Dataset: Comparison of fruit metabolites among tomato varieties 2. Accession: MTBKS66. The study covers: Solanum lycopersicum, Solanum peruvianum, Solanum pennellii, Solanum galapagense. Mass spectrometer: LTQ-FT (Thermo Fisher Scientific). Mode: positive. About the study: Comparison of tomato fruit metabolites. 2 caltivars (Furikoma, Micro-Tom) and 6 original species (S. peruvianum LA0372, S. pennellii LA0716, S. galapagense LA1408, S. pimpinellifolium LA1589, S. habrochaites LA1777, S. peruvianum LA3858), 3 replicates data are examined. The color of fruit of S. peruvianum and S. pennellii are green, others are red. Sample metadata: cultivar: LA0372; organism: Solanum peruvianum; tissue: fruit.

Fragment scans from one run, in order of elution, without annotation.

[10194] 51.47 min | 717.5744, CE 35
strong (>30%): 575.656 576.447
medium (5-30%): 503.147 504.249 619.461 699.382 700.567
weak (<5%): 309.082 439.360 553.488

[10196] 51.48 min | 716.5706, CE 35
strong (>30%): 503.251 575.528
medium (5-30%): 698.433
weak (<5%): 699.386

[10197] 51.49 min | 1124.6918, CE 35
strong (>30%): 1065.735 1066.629
medium (5-30%): 995.644 1105.760 1106.648
weak (<5%): 1038.629 1096.608

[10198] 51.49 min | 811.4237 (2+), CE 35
strong (>30%): 680.239 736.770 737.501
medium (5-30%): 666.373 680.954 722.865 728.094 788.541 793.366 793.980 1066.527 1164.477 1165.520 1166.473 1222.563
weak (<5%): 723.688 995.518 1065.486

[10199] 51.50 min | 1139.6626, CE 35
strong (>30%): 1081.553 1121.594

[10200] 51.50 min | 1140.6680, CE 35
strong (>30%): 1082.589 1122.601
medium (5-30%): 1081.580 1121.711

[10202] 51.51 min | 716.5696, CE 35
strong (>30%): 575.523
medium (5-30%): 503.146 698.167 699.240

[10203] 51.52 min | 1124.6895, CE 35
strong (>30%): 1066.606
medium (5-30%): 995.545 1065.677 1105.786 1106.608
weak (<5%): 1067.565

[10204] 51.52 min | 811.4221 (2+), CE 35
strong (>30%): 680.267 736.771 737.482
medium (5-30%): 666.160 667.037 680.995 722.832 728.286 788.462 793.310 1066.498 1164.492 1165.489 1166.441 1222.563
weak (<5%): 723.458 1065.439 1223.514

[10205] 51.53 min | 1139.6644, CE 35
strong (>30%): 1081.507 1121.592

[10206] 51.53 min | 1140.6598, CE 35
strong (>30%): 1082.547 1122.588
medium (5-30%): 1081.512 1121.714
weak (<5%): 1011.482

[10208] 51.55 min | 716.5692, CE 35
strong (>30%): 503.309 575.431
medium (5-30%): 698.299 699.202
weak (<5%): 536.496

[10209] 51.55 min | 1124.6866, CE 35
strong (>30%): 1066.641
medium (5-30%): 995.587 1065.881 1106.591
weak (<5%): 1038.626

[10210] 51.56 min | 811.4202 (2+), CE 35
strong (>30%): 680.385 736.948
medium (5-30%): 666.461 722.850 788.553 794.131 1066.526 1164.534 1165.528 1222.568
weak (<5%): 723.575 1065.411 1166.478

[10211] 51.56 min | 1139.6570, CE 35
strong (>30%): 1081.542 1121.591

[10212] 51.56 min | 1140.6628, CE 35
strong (>30%): 1081.577 1082.582 1121.601 1122.589
weak (<5%): 1010.514

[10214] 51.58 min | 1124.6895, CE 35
strong (>30%): 1066.607
medium (5-30%): 995.550 1065.750 1105.960 1106.624

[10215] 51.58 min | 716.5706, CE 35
strong (>30%): 575.406
medium (5-30%): 503.158 698.383
weak (<5%): 536.587

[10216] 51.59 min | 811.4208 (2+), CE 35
strong (>30%): 680.242 737.039
medium (5-30%): 666.392 680.988 722.949 728.092 736.423 788.439 793.925 995.423 1066.502 1164.558 1165.541 1222.556
weak (<5%): 737.977

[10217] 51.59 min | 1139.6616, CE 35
strong (>30%): 1081.550 1121.571
weak (<5%): 1010.457

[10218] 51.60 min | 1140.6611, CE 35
strong (>30%): 1081.520 1082.569 1122.640
medium (5-30%): 1121.697
weak (<5%): 1011.661 1054.534

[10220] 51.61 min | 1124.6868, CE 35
strong (>30%): 1065.787 1066.642
medium (5-30%): 995.619 1105.799 1106.651

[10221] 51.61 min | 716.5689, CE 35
strong (>30%): 503.238 575.489
medium (5-30%): 698.535

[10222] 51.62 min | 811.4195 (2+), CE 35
strong (>30%): 680.252 736.776 737.480 788.693
medium (5-30%): 666.521 681.043 722.950 728.043 793.699 802.202 1066.486 1164.564 1165.502 1166.571 1222.596
weak (<5%): 1065.446

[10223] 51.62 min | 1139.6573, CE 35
strong (>30%): 1081.521 1121.621
weak (<5%): 1010.642

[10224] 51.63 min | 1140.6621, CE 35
strong (>30%): 1081.564 1082.584 1122.633
medium (5-30%): 1121.765

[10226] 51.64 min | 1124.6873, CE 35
strong (>30%): 1065.590 1066.594
medium (5-30%): 994.579 995.591 1105.629 1106.623
weak (<5%): 1038.637 1096.684

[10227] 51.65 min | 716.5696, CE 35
strong (>30%): 575.540
medium (5-30%): 503.293 698.352

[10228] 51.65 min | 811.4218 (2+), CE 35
strong (>30%): 680.231 736.780 737.479
medium (5-30%): 666.267 680.933 722.816 723.511 728.072 788.597 793.654 1066.497 1164.491 1165.546 1166.617 1222.527
weak (<5%): 666.909 995.503 1065.459

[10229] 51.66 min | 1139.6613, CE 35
strong (>30%): 1081.577 1121.583
weak (<5%): 1010.499

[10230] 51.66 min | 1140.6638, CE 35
strong (>30%): 1082.599 1122.619
medium (5-30%): 1081.670 1121.762

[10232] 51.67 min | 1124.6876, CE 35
strong (>30%): 1066.598
medium (5-30%): 995.614 1065.736 1106.611
weak (<5%): 1038.497

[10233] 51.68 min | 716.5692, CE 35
strong (>30%): 575.532
medium (5-30%): 502.988 503.607 698.614

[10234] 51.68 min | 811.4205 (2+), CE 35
strong (>30%): 680.427 736.786 737.518
medium (5-30%): 666.239 681.404 722.961 788.478 794.041 1066.448 1164.474 1165.486 1166.497 1222.474
weak (<5%): 793.255 1065.353 1223.671

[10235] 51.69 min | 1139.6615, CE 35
strong (>30%): 1081.541 1121.599

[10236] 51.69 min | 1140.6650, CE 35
strong (>30%): 1081.552 1082.583 1121.614 1122.614
weak (<5%): 1011.501

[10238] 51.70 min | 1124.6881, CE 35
strong (>30%): 1066.653
medium (5-30%): 995.603 1065.792 1106.610
weak (<5%): 1105.752

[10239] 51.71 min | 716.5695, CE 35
strong (>30%): 575.553
medium (5-30%): 503.411 698.402
weak (<5%): 536.631

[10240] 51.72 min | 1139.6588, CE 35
strong (>30%): 1081.571 1121.582
weak (<5%): 1082.655

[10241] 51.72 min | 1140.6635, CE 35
strong (>30%): 1081.567 1082.583 1122.566
medium (5-30%): 1121.568
